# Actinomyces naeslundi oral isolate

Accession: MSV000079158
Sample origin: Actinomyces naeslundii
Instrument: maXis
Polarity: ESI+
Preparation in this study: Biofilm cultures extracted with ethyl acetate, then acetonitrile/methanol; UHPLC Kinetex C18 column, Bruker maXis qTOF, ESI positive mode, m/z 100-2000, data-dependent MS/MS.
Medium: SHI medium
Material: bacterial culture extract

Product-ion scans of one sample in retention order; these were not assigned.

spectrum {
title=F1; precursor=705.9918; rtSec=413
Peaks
270.145:13
390.978:12
469.040:13
496.870:12
602.015:12
604.032:13
607.417:13
609.671:11
633.185:12
639.158:13
644.007:100
645.012:29
661.068:12
675.122:11
}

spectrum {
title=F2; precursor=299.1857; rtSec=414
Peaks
95.083:10
99.045:11
131.074:9
140.927:9
177.916:10
184.947:10
219.001:9
241.155:9
248.962:11
253.036:10
257.249:27
266.143:11
267.938:11
299.184:100
}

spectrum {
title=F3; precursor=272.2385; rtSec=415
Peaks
116.996:15
139.057:13
145.025:14
150.062:13
157.103:13
188.939:13
190.880:12
229.005:13
229.071:13
233.126:13
252.093:13
255.212:13
270.227:14
272.236:100
}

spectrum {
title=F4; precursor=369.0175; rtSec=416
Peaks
156.993:96
161.132:84
169.043:82
211.069:96
243.941:89
247.932:80
261.919:94
273.149:84
297.985:82
309.946:100
323.135:91
329.992:80
351.213:82
367.243:95
}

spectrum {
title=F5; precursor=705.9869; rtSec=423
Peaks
181.097:15
444.152:13
452.055:15
513.212:13
515.831:14
533.150:16
534.220:15
591.155:14
632.129:13
638.892:14
644.009:100
645.030:15
649.144:17
657.548:16
}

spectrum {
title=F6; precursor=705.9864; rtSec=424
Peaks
371.185:14
507.525:15
516.115:13
573.167:16
582.014:20
590.260:16
598.552:16
602.019:16
633.160:15
635.154:15
644.012:100
645.009:45
678.124:13
705.980:27
}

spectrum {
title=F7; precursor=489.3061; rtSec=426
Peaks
109.109:68
192.990:71
215.119:77
274.922:89
289.910:77
293.077:70
295.214:81
306.982:88
393.923:71
429.288:69
431.292:81
447.238:94
465.203:79
465.270:100
}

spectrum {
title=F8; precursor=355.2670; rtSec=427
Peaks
107.085:9
119.085:15
133.103:16
145.100:17
147.116:16
150.065:11
171.115:12
175.150:11
194.075:11
201.170:10
254.088:10
287.202:13
312.073:12
355.262:100
}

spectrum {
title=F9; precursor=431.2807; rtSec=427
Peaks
121.102:69
137.046:84
161.097:73
179.960:69
277.949:86
346.007:70
353.435:76
375.119:100
376.028:83
380.141:80
384.984:81
405.112:80
405.232:69
408.178:80
}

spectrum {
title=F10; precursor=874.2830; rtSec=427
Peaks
255.156:20
417.922:9
476.256:9
618.206:10
628.087:16
642.120:9
741.106:10
745.783:9
746.289:11
752.243:13
817.302:11
820.184:9
867.099:9
874.272:100
}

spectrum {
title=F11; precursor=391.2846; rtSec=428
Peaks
125.072:42
148.113:44
197.134:38
229.153:67
269.932:46
299.104:41
316.951:43
340.083:45
349.003:44
355.259:100
360.652:47
372.916:41
373.291:45
374.274:42
}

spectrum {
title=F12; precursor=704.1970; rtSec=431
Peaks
155.129:10
262.919:11
345.137:12
480.749:11
531.533:12
546.810:11
618.132:11
632.163:11
633.075:14
644.010:100
645.015:24
646.004:10
646.196:13
700.771:11
}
